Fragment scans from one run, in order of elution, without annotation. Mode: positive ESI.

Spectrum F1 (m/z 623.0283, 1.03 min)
(207.974,42%) (233.153,45%) (240.930,28%) (243.950,39%) (245.966,60%) (268.927,45%) (291.903,29%) (310.923,34%) (324.299,35%) (331.961,39%) (345.965,44%) (391.098,30%) (393.968,61%) (400.037,40%) (415.785,49%) (415.977,76%) (429.985,37%) (462.972,34%) (475.997,52%) (476.985,45%) (477.997,59%) (478.983,55%) (484.862,32%) (488.695,43%) (522.375,35%) (539.997,100%) (540.043,41%) (540.991,39%) (543.209,41%) (557.980,32%) (558.021,62%) (558.831,28%) (574.731,32%) (583.753,38%) (618.874,28%) (623.038,43%)

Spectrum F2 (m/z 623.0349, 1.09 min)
(168.003,33%) (267.850,24%) (288.940,27%) (289.942,20%) (297.013,28%) (297.198,27%) (331.957,19%) (354.945,25%) (358.974,29%) (372.994,20%) (373.959,33%) (386.814,23%) (393.985,37%) (400.809,31%) (413.989,25%) (415.972,21%) (421.843,22%) (428.367,41%) (435.975,28%) (437.362,32%) (446.039,31%) (455.991,54%) (471.242,20%) (476.001,23%) (476.994,20%) (477.025,36%) (477.983,42%) (479.002,21%) (482.737,26%) (500.045,26%) (524.841,31%) (539.997,100%) (547.955,22%) (558.035,23%) (558.977,35%) (563.139,27%)

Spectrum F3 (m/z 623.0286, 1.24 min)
(100.050,66%) (167.177,50%) (186.962,46%) (230.841,61%) (241.952,45%) (304.959,51%) (337.168,42%) (351.955,59%) (384.842,41%) (393.946,65%) (408.153,57%) (415.972,53%) (430.839,45%) (434.822,40%) (436.793,64%) (449.800,61%) (456.006,47%) (472.801,42%) (476.000,39%) (476.061,61%) (477.987,58%) (496.779,57%) (520.021,47%) (524.072,42%) (525.497,47%) (532.900,40%) (540.002,90%) (541.010,41%) (542.779,50%) (543.033,41%) (545.018,41%) (557.993,54%) (558.036,62%) (581.187,56%) (604.026,51%) (623.023,100%)

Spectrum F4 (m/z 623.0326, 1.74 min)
(105.982,90%) (156.082,56%) (218.866,53%) (245.926,66%) (271.987,57%) (289.951,51%) (305.962,59%) (311.979,49%) (333.952,79%) (337.777,88%) (347.176,49%) (349.985,62%) (351.972,56%) (353.957,58%) (377.909,59%) (393.969,49%) (414.958,56%) (433.981,51%) (455.992,58%) (456.188,64%) (469.147,49%) (477.576,54%) (477.986,76%) (480.051,51%) (528.687,50%) (539.992,97%) (540.992,72%) (541.044,49%) (542.793,58%) (558.033,100%) (558.512,76%) (562.766,64%) (566.900,52%) (595.938,49%) (620.512,49%) (623.032,94%)

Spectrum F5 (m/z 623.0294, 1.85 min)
(188.959,21%) (269.939,23%) (288.926,28%) (292.940,21%) (327.172,21%) (349.888,36%) (373.966,23%) (386.943,29%) (390.870,29%) (391.334,31%) (396.966,22%) (410.026,23%) (413.990,43%) (419.177,23%) (436.764,24%) (455.955,30%) (455.993,27%) (469.147,30%) (475.992,23%) (477.977,69%) (478.979,26%) (481.938,29%) (485.777,28%) (490.006,27%) (495.986,24%) (519.676,25%) (527.266,25%) (529.281,27%) (539.999,66%) (544.076,23%) (557.985,22%) (558.018,21%) (566.043,29%) (577.412,22%) (578.765,31%) (623.029,100%)

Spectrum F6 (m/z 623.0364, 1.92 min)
(184.845,51%) (202.953,51%) (269.927,72%) (288.997,52%) (301.152,35%) (329.835,53%) (352.933,34%) (361.290,55%) (362.867,51%) (365.876,49%) (374.051,35%) (374.962,50%) (391.960,40%) (393.054,38%) (393.968,78%) (396.843,55%) (401.338,51%) (405.898,49%) (415.982,69%) (416.949,45%) (426.165,47%) (427.910,37%) (441.541,61%) (451.770,63%) (455.959,39%) (470.715,72%) (476.005,42%) (477.984,42%) (508.830,37%) (516.043,56%) (520.002,34%) (540.011,88%) (558.008,68%) (558.074,40%) (618.404,55%) (623.032,100%)

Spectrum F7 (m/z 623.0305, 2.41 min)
(112.053,44%) (145.011,24%) (213.159,36%) (310.909,26%) (329.187,19%) (346.905,28%) (361.921,39%) (373.973,25%) (390.949,17%) (393.967,28%) (396.961,24%) (411.972,19%) (413.988,29%) (415.971,26%) (423.051,22%) (435.804,17%) (456.005,25%) (457.988,26%) (472.973,25%) (475.984,28%) (477.977,24%) (478.049,21%) (478.975,23%) (502.790,27%) (506.125,23%) (506.787,20%) (512.698,24%) (539.995,47%) (540.137,25%) (558.011,25%) (568.903,20%) (571.423,21%) (596.054,17%) (602.023,29%) (605.002,26%) (623.030,100%)

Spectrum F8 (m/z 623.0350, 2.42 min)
(185.156,37%) (201.881,29%) (221.230,36%) (249.979,31%) (275.727,41%) (310.853,29%) (323.101,36%) (328.936,41%) (331.957,30%) (334.977,37%) (336.897,31%) (351.966,49%) (352.989,37%) (356.909,46%) (383.155,42%) (392.802,34%) (393.961,38%) (393.989,82%) (401.402,34%) (410.972,29%) (412.848,34%) (417.083,47%) (447.354,43%) (470.836,40%) (475.991,31%) (477.990,46%) (478.980,37%) (481.506,40%) (491.729,43%) (536.752,38%) (540.001,45%) (542.015,34%) (542.709,40%) (552.818,36%) (558.033,35%) (623.029,100%)

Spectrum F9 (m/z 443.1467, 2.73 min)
(86.056,11%) (101.070,17%) (115.088,12%) (115.853,10%) (124.062,11%) (133.108,13%) (138.070,13%) (152.064,14%) (159.083,11%) (163.793,13%) (166.094,13%) (167.094,11%) (168.113,13%) (173.085,11%) (189.084,11%) (193.102,14%) (205.120,16%) (213.090,12%) (216.145,13%) (226.901,15%) (230.146,11%) (233.068,100%) (234.073,15%) (236.883,15%) (242.073,13%) (253.097,13%) (259.090,11%) (278.898,11%) (313.100,10%) (321.883,13%) (327.190,13%) (328.162,16%) (341.863,12%) (344.890,13%) (380.196,13%) (425.254,11%)

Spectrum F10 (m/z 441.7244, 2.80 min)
(86.093,12%) (110.065,12%) (116.067,16%) (127.093,19%) (129.068,11%) (129.098,13%) (136.076,12%) (141.064,12%) (155.082,14%) (197.053,12%) (198.047,13%) (213.085,12%) (215.134,19%) (222.921,11%) (225.117,11%) (228.088,11%) (233.066,100%) (234.069,13%) (251.077,11%) (272.916,11%) (293.107,12%) (301.066,11%) (312.116,20%) (312.158,11%) (314.142,11%) (334.181,11%) (341.236,12%) (342.194,12%) (344.182,12%) (349.145,12%) (363.864,11%) (376.180,13%) (377.264,11%) (385.165,12%) (396.107,15%) (424.148,12%)

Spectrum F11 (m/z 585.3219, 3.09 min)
(86.091,7%) (102.058,6%) (152.821,9%) (155.080,32%) (159.861,6%) (171.090,6%) (183.154,6%) (187.070,22%) (187.114,9%) (188.073,15%) (189.071,6%) (199.176,11%) (206.086,12%) (227.135,6%) (227.176,16%) (228.172,6%) (256.127,16%) (262.099,20%) (269.185,7%) (284.123,26%) (289.162,6%) (302.136,7%) (319.921,7%) (326.931,6%) (341.153,11%) (359.154,100%) (359.230,7%) (360.162,29%) (414.093,6%) (421.957,7%) (430.793,6%) (440.723,6%) (469.267,6%) (478.132,6%) (488.172,6%) (491.295,7%)

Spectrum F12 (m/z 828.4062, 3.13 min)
(112.053,13%) (166.081,12%) (181.065,17%) (183.152,16%) (213.084,13%) (240.131,11%) (243.146,13%) (244.106,13%) (258.160,11%) (261.119,14%) (276.113,14%) (341.146,33%) (343.216,11%) (356.159,15%) (391.138,21%) (453.348,16%) (470.198,12%) (488.195,100%) (489.192,25%) (490.213,15%) (495.140,12%) (505.017,11%) (508.947,11%) (516.246,15%) (517.774,13%) (522.234,13%) (554.305,12%) (587.253,20%) (622.399,12%) (629.920,13%) (659.760,14%) (661.303,17%) (680.009,12%) (690.039,13%) (715.362,13%) (828.402,48%)

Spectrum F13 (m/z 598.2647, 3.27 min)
(86.095,13%) (120.079,51%) (124.022,12%) (136.058,12%) (156.075,22%) (189.085,11%) (201.086,13%) (201.132,12%) (217.013,10%) (229.122,10%) (233.164,100%) (234.167,16%) (234.188,20%) (245.110,10%) (261.158,47%) (262.163,19%) (267.103,10%) (285.115,17%) (309.082,13%) (313.128,11%) (348.076,10%) (348.184,11%) (392.191,14%) (396.910,12%) (399.141,10%) (417.193,12%) (456.259,11%) (471.185,10%) (477.084,14%) (514.265,11%) (515.736,11%) (516.219,11%) (521.122,10%) (528.969,10%) (595.307,14%) (598.257,14%)

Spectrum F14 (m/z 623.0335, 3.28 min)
(86.095,53%) (102.054,62%) (109.031,57%) (132.066,50%) (145.104,60%) (155.080,67%) (180.108,54%) (182.085,61%) (215.123,70%) (228.133,50%) (263.076,53%) (292.940,62%) (303.038,49%) (303.180,48%) (304.099,46%) (327.175,49%) (345.245,46%) (353.186,72%) (368.077,50%) (376.341,77%) (383.450,73%) (389.182,67%) (413.256,52%) (415.959,56%) (424.152,47%) (448.106,50%) (458.296,52%) (475.993,47%) (477.987,60%) (478.966,50%) (503.883,52%) (518.633,50%) (540.999,75%) (543.853,54%) (582.745,54%) (623.031,100%)

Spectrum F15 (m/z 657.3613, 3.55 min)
(152.052,10%) (155.114,14%) (162.053,13%) (166.914,11%) (187.141,13%) (231.073,14%) (243.125,10%) (251.131,10%) (291.174,10%) (300.157,100%) (301.160,41%) (340.207,13%) (342.190,13%) (343.268,13%) (344.130,15%) (358.210,13%) (375.185,11%) (414.251,10%) (418.993,16%) (419.168,12%) (425.238,10%) (425.763,10%) (452.810,10%) (454.928,11%) (455.250,11%) (456.192,15%) (461.117,11%) (467.254,11%) (518.154,13%) (531.281,18%) (599.724,15%) (617.337,10%) (644.138,12%) (653.205,11%) (654.379,15%) (657.365,13%)

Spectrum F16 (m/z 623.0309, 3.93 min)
(126.060,79%) (152.060,55%) (156.077,55%) (168.000,58%) (213.183,64%) (220.994,63%) (230.080,54%) (253.154,65%) (256.193,62%) (260.997,75%) (261.065,53%) (269.929,68%) (276.917,54%) (289.000,59%) (312.010,61%) (313.149,55%) (316.157,71%) (322.979,58%) (330.084,54%) (331.943,59%) (331.968,65%) (335.694,59%) (352.018,70%) (368.188,53%) (398.091,74%) (415.963,59%) (417.104,70%) (426.313,65%) (444.948,65%) (456.018,75%) (473.134,58%) (484.254,53%) (488.243,60%) (517.422,60%) (527.148,58%) (540.006,100%)

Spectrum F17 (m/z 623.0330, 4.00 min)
(99.046,44%) (120.079,52%) (169.053,57%) (173.093,41%) (175.070,51%) (181.798,44%) (185.164,47%) (199.148,77%) (200.142,38%) (266.985,45%) (279.104,46%) (281.010,38%) (299.130,46%) (302.990,44%) (312.882,48%) (320.053,65%) (325.115,49%) (342.249,45%) (359.245,65%) (392.203,67%) (404.174,55%) (433.860,57%) (458.973,45%) (462.946,46%) (471.211,59%) (474.284,45%) (477.228,49%) (477.976,41%) (497.242,44%) (525.100,59%) (530.818,61%) (540.001,100%) (558.051,46%) (562.685,43%) (581.273,41%) (621.299,43%)

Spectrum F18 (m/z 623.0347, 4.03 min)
(84.078,20%) (136.074,22%) (152.089,28%) (197.134,26%) (198.056,20%) (199.112,24%) (210.123,43%) (227.165,20%) (229.071,20%) (233.075,21%) (269.123,23%) (270.929,23%) (285.950,21%) (288.149,21%) (295.064,22%) (327.205,22%) (342.197,20%) (343.283,31%) (345.035,22%) (351.966,23%) (377.052,29%) (393.950,28%) (415.964,27%) (416.966,21%) (438.976,31%) (441.107,21%) (456.012,20%) (476.070,23%) (477.992,54%) (488.159,30%) (540.008,32%) (540.997,20%) (542.015,21%) (558.006,24%) (578.282,22%) (623.029,100%)

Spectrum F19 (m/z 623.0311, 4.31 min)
(86.097,49%) (125.987,59%) (131.066,62%) (135.000,45%) (136.067,53%) (169.073,52%) (225.013,66%) (229.110,44%) (245.973,44%) (281.180,46%) (282.135,49%) (297.232,53%) (300.973,49%) (309.208,65%) (323.112,44%) (323.144,61%) (323.269,47%) (325.711,44%) (341.143,55%) (341.220,58%) (345.134,52%) (371.989,100%) (411.980,53%) (413.252,51%) (425.037,46%) (454.178,53%) (455.997,50%) (468.041,56%) (475.994,87%) (481.175,46%) (484.307,59%) (533.708,55%) (538.006,48%) (539.998,70%) (558.012,62%) (623.038,91%)

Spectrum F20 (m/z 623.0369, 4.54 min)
(147.117,52%) (156.101,43%) (187.106,51%) (242.915,57%) (292.954,41%) (332.955,54%) (339.233,43%) (349.204,42%) (349.233,58%) (373.962,42%) (387.287,50%) (389.061,72%) (389.257,42%) (395.474,46%) (397.041,54%) (398.008,66%) (410.706,57%) (413.967,41%) (429.862,43%) (435.004,79%) (436.037,56%) (438.206,53%) (455.995,100%) (463.139,53%) (477.992,49%) (484.993,42%) (511.223,59%) (531.121,42%) (535.040,58%) (536.720,59%) (541.019,42%) (547.922,42%) (558.013,45%) (563.205,45%) (603.884,78%) (619.047,48%)

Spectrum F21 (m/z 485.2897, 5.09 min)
(158.078,5%) (159.119,5%) (185.136,4%) (189.162,4%) (202.164,4%) (209.131,8%) (213.165,5%) (225.167,4%) (227.142,5%) (227.172,3%) (241.198,7%) (253.194,4%) (263.179,4%) (277.191,3%) (295.206,5%) (302.177,3%) (304.191,8%) (305.190,4%) (316.188,5%) (319.239,12%) (337.251,50%) (338.255,13%) (340.262,5%) (412.283,100%) (413.288,41%) (414.291,8%) (415.287,5%) (427.115,3%) (430.296,38%) (430.357,4%) (431.300,13%) (432.304,4%) (448.296,13%) (449.306,4%) (466.319,11%) (467.323,5%)

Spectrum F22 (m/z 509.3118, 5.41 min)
(86.910,9%) (136.930,8%) (157.004,12%) (159.066,12%) (180.901,8%) (187.035,8%) (200.159,8%) (227.092,9%) (243.100,9%) (244.175,25%) (245.166,7%) (259.134,12%) (264.134,7%) (265.141,14%) (266.150,100%) (266.900,8%) (267.159,22%) (268.167,18%) (269.159,12%) (279.087,9%) (281.163,10%) (282.197,7%) (284.167,8%) (285.164,9%) (287.013,10%) (310.211,11%) (329.997,8%) (336.197,8%) (352.992,10%) (384.073,11%) (391.204,10%) (402.988,8%) (444.055,9%) (473.064,8%) (483.138,15%) (490.872,11%)

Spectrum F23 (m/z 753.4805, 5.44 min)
(167.071,9%) (169.086,9%) (208.105,12%) (259.080,10%) (261.138,9%) (266.151,100%) (267.154,36%) (268.145,9%) (278.115,9%) (284.168,15%) (284.201,13%) (285.170,9%) (307.168,11%) (355.045,11%) (368.012,8%) (385.879,10%) (388.970,14%) (434.903,8%) (450.857,9%) (452.924,13%) (466.047,10%) (469.111,11%) (495.139,8%) (499.035,8%) (501.031,9%) (507.973,8%) (509.315,9%) (514.815,14%) (548.931,10%) (559.144,7%) (600.974,9%) (621.907,9%) (622.036,8%) (632.936,8%) (639.052,10%) (659.003,8%)

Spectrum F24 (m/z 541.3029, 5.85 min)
(111.079,7%) (135.004,7%) (137.093,7%) (143.993,5%) (164.925,5%) (185.088,5%) (207.166,5%) (256.171,5%) (258.186,6%) (260.166,14%) (262.763,6%) (267.164,5%) (268.217,7%) (274.939,5%) (280.160,7%) (280.341,5%) (281.173,6%) (282.144,100%) (283.152,17%) (284.166,29%) (285.172,12%) (286.187,7%) (303.142,6%) (309.159,5%) (321.220,5%) (327.176,5%) (335.141,5%) (344.806,7%) (373.205,7%) (375.998,5%) (392.215,7%) (395.486,5%) (460.802,7%) (462.134,6%) (480.492,7%) (481.227,5%)

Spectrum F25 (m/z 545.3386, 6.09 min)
(121.025,8%) (130.071,11%) (153.128,9%) (164.930,8%) (188.026,12%) (198.089,11%) (204.002,9%) (213.964,8%) (214.121,8%) (240.973,11%) (243.147,10%) (247.074,8%) (250.907,9%) (255.011,9%) (260.166,8%) (262.956,8%) (279.908,10%) (286.180,100%) (286.687,8%) (287.179,24%) (288.185,9%) (289.105,8%) (306.898,11%) (308.170,10%) (311.052,9%) (315.065,7%) (315.902,8%) (347.175,9%) (375.093,10%) (385.079,11%) (411.137,9%) (416.028,7%) (416.126,8%) (419.164,8%) (511.241,8%) (529.166,8%)

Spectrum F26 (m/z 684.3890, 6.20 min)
(80.949,1%) (120.130,1%) (159.071,1%) (159.119,2%) (174.934,1%) (184.073,3%) (205.003,2%) (216.952,2%) (221.065,1%) (247.231,1%) (256.079,2%) (256.101,2%) (257.197,1%) (265.170,1%) (269.697,1%) (270.011,2%) (270.186,100%) (270.809,1%) (271.190,25%) (272.201,34%) (273.203,11%) (273.307,2%) (274.162,2%) (274.205,2%) (284.135,2%) (346.906,2%) (381.034,2%) (402.797,2%) (418.832,2%) (437.191,3%) (438.197,2%) (460.094,1%) (485.130,2%) (567.133,1%) (611.819,2%) (644.099,2%)

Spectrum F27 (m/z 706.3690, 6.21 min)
(184.075,13%) (249.728,6%) (270.188,9%) (272.198,7%) (295.149,6%) (296.818,6%) (298.179,5%) (328.195,5%) (337.193,6%) (339.860,6%) (372.174,6%) (373.122,8%) (374.151,7%) (419.072,8%) (428.804,5%) (435.171,6%) (436.219,7%) (437.101,9%) (437.193,100%) (437.272,7%) (437.468,6%) (438.197,32%) (439.193,6%) (452.892,7%) (471.169,7%) (484.946,6%) (500.165,8%) (505.027,7%) (509.706,7%) (534.021,6%) (552.273,6%) (555.482,7%) (565.567,7%) (573.260,6%) (606.550,6%) (614.058,7%)

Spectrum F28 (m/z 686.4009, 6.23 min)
(123.114,10%) (221.053,9%) (234.930,12%) (245.157,10%) (270.182,33%) (271.180,15%) (272.202,100%) (272.239,10%) (273.202,36%) (274.831,9%) (292.165,15%) (294.185,12%) (318.306,9%) (347.176,12%) (357.169,13%) (373.090,10%) (374.909,12%) (383.681,10%) (390.878,10%) (395.130,15%) (412.211,11%) (418.254,10%) (437.194,16%) (440.899,11%) (459.868,11%) (478.302,10%) (481.097,10%) (520.206,13%) (553.001,11%) (581.216,12%) (584.196,10%) (587.424,10%) (588.378,12%) (602.259,13%) (683.320,19%) (684.322,10%)

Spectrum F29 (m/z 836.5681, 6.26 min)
(163.913,13%) (165.099,11%) (184.076,9%) (185.069,10%) (251.159,10%) (263.082,10%) (264.270,11%) (272.200,12%) (279.144,9%) (284.205,10%) (290.930,9%) (292.166,33%) (294.040,15%) (294.183,100%) (295.189,31%) (296.215,8%) (301.166,8%) (312.193,18%) (332.084,8%) (369.165,10%) (375.151,11%) (447.799,10%) (451.086,10%) (496.235,9%) (497.248,8%) (519.096,12%) (565.368,10%) (579.543,10%) (580.531,9%) (591.250,10%) (593.209,12%) (604.260,11%) (609.980,9%) (650.657,10%) (660.654,12%) (794.646,10%)

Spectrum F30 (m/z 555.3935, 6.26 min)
(93.118,10%) (127.098,8%) (130.071,7%) (139.060,10%) (164.056,8%) (172.072,7%) (185.048,8%) (227.755,7%) (266.923,8%) (270.184,25%) (271.188,13%) (272.199,100%) (272.256,8%) (273.207,7%) (273.931,8%) (281.180,7%) (282.187,9%) (284.121,8%) (284.197,15%) (285.200,9%) (286.198,8%) (288.194,60%) (289.188,7%) (292.141,6%) (303.159,7%) (313.209,7%) (317.009,6%) (337.007,6%) (343.102,7%) (349.197,6%) (364.851,9%) (408.172,7%) (414.145,7%) (437.179,8%) (453.056,8%) (498.060,7%)

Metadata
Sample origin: Pseudomonas aeruginosa
Instrument: maXis
Treatment: bicarbonate
Strain: PACF09
Title: Bicarbonate and Pseudomonas 3D
Keywords: 3D Microbial culture
